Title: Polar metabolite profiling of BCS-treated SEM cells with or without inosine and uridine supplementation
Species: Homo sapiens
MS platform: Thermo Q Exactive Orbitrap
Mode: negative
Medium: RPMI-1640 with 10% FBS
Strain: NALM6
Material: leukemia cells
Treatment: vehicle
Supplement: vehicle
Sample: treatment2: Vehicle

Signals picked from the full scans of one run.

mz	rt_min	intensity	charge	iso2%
176.137	8.32	1.2e6	-	-
437.019	8.32	1.1e6	-	-
105.020	8.36	8.4e5	-	-
234.992	8.38	1.1e6	-	-
210.983	8.38	9.1e5	-	-
549.057	8.40	8.8e5	-	-
395.064	8.42	1.6e6	-	-
311.169	8.44	9.4e5	-	-
174.982	8.46	1.7e6	-	-
212.999	8.46	1.3e6	-	-
88.012	8.46	1.3e6	-	-
175.069	8.48	1.3e6	-	-
197.983	8.48	1.1e6	-	-
131.047	8.48	9.3e5	-	-
139.005	8.48	5.5e5	-	-
174.781	8.50	1.3e6	-	-
358.091	8.50	9.7e5	-	-
175.065	8.51	1.0e6	-	-
190.037	8.53	1.4e6	-	-
128.008	8.53	1.4e6	-	-
182.059	8.53	1.1e6	-	-
174.996	8.53	1.0e6	-	-
261.061	8.53	9.2e5	-	-
152.061	8.53	8.8e5	-	-
102.056	8.53	7.9e5	-	-
114.029	8.53	6.9e5	-	-
389.013	8.55	1.1e6	-	-
167.990	8.55	6.1e5	-	-
214.986	8.57	9.9e5	-	-
106.997	8.57	8.2e5	-	-
175.056	8.59	1.1e6	-	-
535.074	8.59	7.0e5	-	-
175.965	8.59	6.3e5	-	-
176.091	8.59	5.6e5	-	-
409.099	8.61	1.6e6	-	-
147.050	8.61	1.5e6	-	-
219.052	8.61	7.5e5	-	-
259.984	8.61	7.4e5	-	-
185.987	8.61	7.3e5	-	-
156.003	8.61	5.0e5	-	-
291.036	8.61	4.9e5	-	-
507.080	8.63	8.5e5	-	-
177.041	8.63	6.5e5	-	-
305.051	8.65	1.8e6	-	-
407.063	8.65	1.1e6	-	-
334.076	8.65	7.5e5	-	-
287.041	8.67	8.1e5	-	-
325.184	8.67	7.9e5	-	-
392.064	8.67	7.4e5	-	-
251.041	8.67	6.2e5	-	-
365.036	8.67	5.8e5	-	-
78.959	8.67	3.4e5	-	-
309.019	8.69	1.1e6	-	-
74.025	8.69	6.9e5	-	-
396.998	8.71	1.2e6	-	-
124.000	8.71	1.1e6	-	-
189.005	8.71	6.4e5	-	-
249.025	8.71	6.3e5	-	-
396.971	8.71	5.5e5	-	-
390.048	8.71	5.2e5	-	-
437.020	8.71	4.8e5	-	-
126.021	8.71	4.4e5	-	-
686.123	8.71	4.2e5	-	-
394.066	8.71	3.9e5	-	-
151.005	8.71	3.6e5	-	-
259.046	8.71	3.2e5	-	-
549.057	8.71	3.0e5	-	-
172.027	8.71	3.0e5	-	-
395.083	8.71	2.8e5	-	-
155.994	8.72	1.2e6	-	-
152.990	8.72	9.2e5	-	-
397.964	8.72	5.9e5	-	-
251.024	8.72	5.4e5	-	-
226.997	8.72	4.2e5	-	-
324.066	8.72	3.3e5	-	-
278.060	8.74	1.0e6	-	-
261.073	8.74	8.4e5	-	-
168.044	8.74	5.2e5	-	-
295.067	8.74	4.7e5	-	-
197.983	8.74	4.2e5	-	-
317.032	8.74	3.9e5	-	-
104.036	8.74	3.6e5	-	-
134.049	8.74	3.4e5	-	-
234.992	8.74	2.7e5	-	-
357.027	8.74	2.6e5	-	-
116.984	8.74	2.4e5	-	-
201.022	8.76	1.1e6	-	-
319.048	8.76	4.5e5	-	-
170.011	8.76	3.6e5	-	-
199.026	8.76	2.8e5	-	-
488.203	8.76	2.0e5	-	-
151.995	8.78	3.4e5	-	-
132.032	8.80	1.6e6	-	-
80.965	8.80	1.4e6	-	-
137.042	8.80	7.3e5	-	-
525.036	8.80	5.6e5	-	-
489.069	8.82	1.2e6	1	-
523.074	8.82	7.6e5	-	-
453.088	8.82	7.0e5	-	-
88.988	8.82	6.7e5	-	-
335.062	8.82	6.5e5	-	-
346.046	8.82	5.2e5	-	-
88.040	8.82	4.3e5	-	-
88.004	8.82	4.2e5	-	-
174.983	8.82	3.4e5	-	-
229.036	8.82	3.4e5	-	-
502.219	8.82	2.3e5	-	-
201.041	8.82	2.3e5	-	-
175.049	8.84	7.3e5	-	-
215.978	8.84	4.3e5	-	-
320.062	8.84	3.4e5	-	-
137.026	8.84	2.6e5	-	-
176.136	8.84	2.2e5	-	-
618.102	8.84	1.8e5	-	-
145.063	8.84	1.8e5	-	-
81.046	8.84	1.4e5	-	-
363.057	8.86	1.0e6	-	-
619.098	8.86	5.4e5	-	-
488.072	8.86	3.6e5	-	-
157.125	8.86	3.2e5	-	-
475.067	8.86	2.9e5	-	-
493.064	8.86	2.6e5	-	-
331.031	8.86	2.4e5	-	-
275.041	8.88	1.1e6	-	-
110.026	8.88	9.9e5	-	-
175.051	8.88	6.3e5	-	-
389.053	8.88	3.9e5	-	-
139.995	8.88	3.0e5	-	-
152.036	8.88	2.4e5	-	-
221.031	8.88	2.1e5	-	-
166.056	8.90	2.7e5	-	-
114.021	8.90	2.4e5	-	-
362.993	8.90	2.0e5	-	-
174.962	8.92	1.3e6	-	-
278.998	8.92	9.0e5	-	-
460.078	8.92	8.8e5	-	-
349.041	8.92	8.5e5	-	-
389.034	8.92	6.1e5	-	-
197.008	8.92	5.5e5	-	-
235.046	8.92	4.4e5	-	-
423.078	8.92	3.7e5	-	-
390.998	8.92	3.6e5	-	-
174.995	8.92	3.5e5	-	-
320.034	8.92	3.3e5	-	-
453.015	8.92	3.2e5	-	-
360.026	8.92	3.2e5	-	-
329.052	8.92	2.2e5	-	-
175.042	8.94	1.2e6	-	-
233.031	8.94	3.0e5	-	-
550.117	8.94	2.9e5	-	-
297.883	8.94	2.9e5	-	-
203.021	8.94	2.5e5	-	-
283.264	8.95	4.8e5	-	-
205.036	8.95	4.4e5	-	-
295.885	8.95	3.6e5	-	-
175.068	8.95	2.1e5	-	-
259.977	8.95	1.9e5	-	-
473.185	8.95	1.8e5	-	-
263.041	8.95	1.7e5	-	-
477.069	8.97	5.7e5	-	-
125.026	8.97	3.1e5	-	-
171.031	8.97	2.7e5	-	-
161.047	8.97	2.6e5	-	-
405.048	8.97	2.4e5	-	-
140.037	8.97	2.3e5	-	-
366.068	8.97	1.8e5	-	-
145.052	8.97	1.3e5	-	-
278.030	8.97	1.3e5	-	-
495.079	8.99	1.4e6	-	-
83.014	8.99	9.1e5	-	-
467.085	8.99	4.3e5	-	-
494.083	8.99	3.3e5	-	-
121.031	8.99	3.2e5	-	-
409.008	8.99	3.0e5	-	-
377.053	8.99	2.9e5	-	-
258.985	8.99	2.7e5	-	-
154.982	8.99	2.1e5	-	-
321.083	8.99	1.2e5	-	-
267.072	9.01	1.3e6	-	-
152.990	9.01	6.8e5	-	-
311.062	9.01	4.0e5	-	-
218.031	9.01	3.5e5	-	-
189.041	9.01	3.5e5	-	-
327.034	9.01	3.4e5	-	-
112.005	9.01	2.4e5	-	-
198.987	9.01	2.0e5	-	-
278.002	9.01	2.0e5	-	-
345.044	9.01	1.7e5	-	-
410.960	9.01	1.4e5	-	-
95.014	9.01	1.3e5	-	-
249.062	9.03	9.1e5	-	-
191.011	9.03	4.6e5	-	-
323.029	9.03	2.1e5	-	-
175.006	9.03	2.1e5	-	-
305.065	9.03	1.7e5	-	-
313.044	9.05	1.1e6	-	-
193.036	9.05	4.2e5	-	-
350.975	9.05	2.2e5	-	-
78.959	9.05	2.0e5	-	-
179.057	9.05	1.9e5	-	-
122.992	9.05	1.8e5	-	-
100.986	9.05	1.6e5	-	-
136.005	9.05	1.4e5	-	-
83.014	9.07	1.3e6	-	-
124.009	9.07	9.9e5	-	-
331.048	9.07	5.5e5	-	-
335.043	9.07	5.3e5	-	-
362.041	9.07	4.6e5	-	-
465.069	9.07	2.4e5	-	-
142.016	9.07	1.3e5	-	-
284.267	9.07	9.6e4	-	-
363.038	9.09	1.4e6	1	-
511.074	9.09	6.7e5	-	-
804.092	9.09	1.8e5	-	-
463.053	9.09	1.2e5	-	-
347.028	9.09	9.5e4	-	-
152.990	9.11	7.0e5	1	-
471.025	9.11	3.7e5	-	-
202.073	9.11	2.7e5	-	-
129.015	9.11	2.6e5	-	-
382.965	9.11	2.4e5	-	-
333.027	9.11	1.8e5	-	-
528.088	9.11	1.7e5	-	-
143.109	9.11	1.3e5	-	-
269.030	9.11	1.1e5	-	-
336.327	9.11	9.6e4	-	-
365.053	9.13	1.2e6	1	-
529.085	9.13	5.4e5	-	-
339.959	9.13	4.2e5	-	-
353.053	9.13	3.3e5	-	-
364.057	9.13	3.0e5	-	-
351.038	9.13	2.3e5	-	-
359.062	9.13	2.1e5	-	-
128.000	9.13	2.1e5	-	-
334.046	9.13	1.8e5	-	-
368.966	9.13	1.2e5	-	-
257.030	9.13	1.2e5	-	-
90.028	9.13	1.2e5	-	-
345.023	9.15	7.1e5	-	-
164.058	9.15	7.0e5	-	-
258.038	9.15	5.3e5	-	-
380.052	9.15	4.8e5	-	-
207.052	9.15	3.4e5	-	-
628.058	9.15	2.7e5	-	-
381.543	9.15	2.1e5	-	-
382.052	9.15	2.1e5	-	-
613.142	9.17	7.3e5	1	-
583.025	9.17	3.6e5	-	-
564.964	9.17	3.4e5	-	-
165.021	9.17	2.5e5	-	-
266.060	9.17	2.3e5	-	-
393.981	9.17	2.1e5	-	-
99.010	9.17	1.7e5	-	-
191.057	9.17	1.6e5	-	-
175.000	9.17	1.4e5	-	-
609.084	9.17	1.4e5	-	-
168.992	9.19	9.6e5	-	-
147.025	9.19	6.9e5	-	-
129.060	9.19	1.9e5	-	-
229.987	9.19	1.8e5	-	-
205.161	9.19	1.1e5	-	-
379.028	9.20	1.7e6	-	-
191.011	9.20	7.4e5	-	-
428.950	9.20	4.6e5	-	-
601.035	9.20	3.6e5	-	-
426.069	9.20	3.0e5	-	-
213.002	9.20	2.7e5	-	-
585.076	9.20	2.2e5	-	-
108.005	9.20	1.5e5	-	-
289.020	9.20	1.5e5	-	-
238.979	9.22	1.6e5	-	-
85.004	9.22	1.4e5	-	-
100.987	9.22	1.3e5	-	-
183.972	9.24	6.1e5	-	-
227.961	9.24	4.8e5	-	-
426.006	9.24	4.2e5	-	-
559.097	9.24	3.5e5	-	-
147.021	9.24	3.0e5	-	-
567.065	9.24	2.3e5	-	-
131.027	9.24	2.0e5	-	-
166.045	9.26	8.2e5	-	-
253.050	9.26	7.9e5	-	-
73.029	9.26	6.8e5	-	-
541.085	9.26	3.6e5	-	-
481.039	9.26	3.5e5	-	-
146.985	9.26	3.3e5	-	-
444.016	9.26	3.2e5	-	-
216.020	9.26	2.6e5	-	-
422.075	9.26	2.3e5	-	-
165.038	9.26	2.1e5	-	-
167.046	9.26	2.0e5	-	-
383.063	9.26	1.6e5	-	-
184.980	9.26	1.6e5	-	-
209.111	9.26	1.5e5	-	-
96.009	9.26	1.3e5	-	-
88.012	9.28	1.2e6	-	-
129.016	9.28	7.2e5	-	-
427.024	9.28	3.2e5	-	-
294.993	9.28	2.3e5	-	-
152.982	9.30	9.6e5	-	-
231.051	9.30	5.1e5	-	-
586.992	9.30	4.5e5	-	-
291.083	9.30	3.4e5	-	-
129.027	9.30	2.9e5	-	-
308.981	9.30	2.5e5	-	-
381.032	9.30	1.8e5	-	-
423.039	9.32	1.4e6	-	-
617.032	9.32	1.3e6	1	-
441.050	9.32	1.1e6	-	-
599.020	9.32	9.0e5	1	-
520.990	9.32	7.3e5	1	-
427.958	9.32	7.2e5	-	-
129.025	9.32	7.2e5	-	-
635.042	9.32	6.6e5	-	-
405.029	9.32	5.6e5	-	-
343.028	9.32	5.2e5	-	-
539.067	9.32	5.1e5	-	-
281.028	9.32	4.3e5	-	-
479.085	9.32	4.1e5	-	-
461.024	9.32	3.7e5	-	-
557.080	9.32	3.4e5	-	-
487.020	9.32	2.4e5	-	-
605.003	9.32	2.1e5	-	-
539.001	9.32	1.9e5	-	-
422.003	9.32	1.7e5	-	-
443.014	9.34	1.8e6	-	-
131.000	9.34	1.4e6	-	-
583.060	9.34	4.8e5	-	-
601.070	9.34	4.8e5	-	-
361.039	9.34	4.3e5	-	-
600.074	9.34	1.2e5	-	-
217.016	9.36	1.0e6	-	-
502.980	9.36	7.5e5	-	-
147.025	9.36	7.5e5	-	-
146.983	9.36	3.6e5	-	-
362.993	9.36	1.9e5	-	-
114.057	9.36	1.8e5	-	-
86.987	9.36	1.7e5	-	-
208.951	9.36	1.5e5	-	-
102.263	9.36	1.4e5	-	-
191.030	9.38	1.2e6	-	-
190.952	9.38	4.1e5	-	-
299.038	9.38	2.2e5	-	-
505.031	9.38	2.0e5	-	-
406.992	9.38	1.9e5	-	-
142.016	9.38	1.5e5	-	-
283.067	9.38	1.4e5	-	-
87.012	9.40	2.7e5	-	-
442.053	9.40	2.2e5	-	-
394.951	9.40	2.0e5	-	-
129.031	9.40	1.7e5	-	-
397.043	9.40	1.7e5	-	-
517.210	9.40	1.6e5	-	-
129.011	9.40	1.6e5	-	-
439.050	9.40	1.4e5	-	-
139.024	9.40	1.4e5	-	-
73.029	9.42	7.1e5	-	-
423.058	9.42	4.7e5	-	-
147.079	9.42	3.9e5	-	-
191.092	9.42	3.8e5	-	-
119.000	9.42	3.5e5	-	-
251.018	9.42	3.2e5	-	-
129.060	9.42	3.1e5	-	-
118.024	9.42	2.8e5	-	-
128.983	9.42	2.5e5	-	-
343.078	9.42	1.9e5	-	-
87.030	9.42	1.7e5	-	-
421.039	9.42	1.6e5	-	-
191.013	9.44	9.9e5	-	-
441.069	9.44	5.9e5	-	-
209.020	9.44	5.7e5	-	-
208.047	9.44	4.7e5	-	-
72.993	9.44	4.2e5	-	-
129.059	9.44	3.2e5	-	-
518.975	9.44	2.9e5	-	-
504.008	9.44	2.8e5	-	-
219.052	9.44	2.4e5	-	-
149.029	9.44	2.1e5	-	-
439.034	9.44	1.9e5	-	-
186.954	9.44	9.7e4	-	-
399.042	9.45	1.6e6	-	-
417.052	9.45	1.4e6	-	-
440.998	9.45	1.0e6	-	-
161.010	9.45	7.5e5	-	-
129.016	9.45	6.7e5	-	-
633.026	9.45	3.1e5	-	-
351.094	9.45	2.5e5	-	-
251.041	9.45	2.4e5	-	-
147.042	9.45	2.2e5	-	-
191.038	9.45	2.1e5	-	-
84.017	9.45	2.0e5	-	-
199.992	9.45	1.9e5	-	-
455.084	9.45	1.8e5	-	-
440.073	9.45	1.8e5	-	-
77.013	9.45	1.4e5	-	-
175.010	9.45	1.3e5	-	-
85.004	9.45	1.1e5	-	-
421.024	9.47	3.9e5	-	-
422.987	9.47	3.5e5	-	-
147.078	9.47	3.0e5	-	-
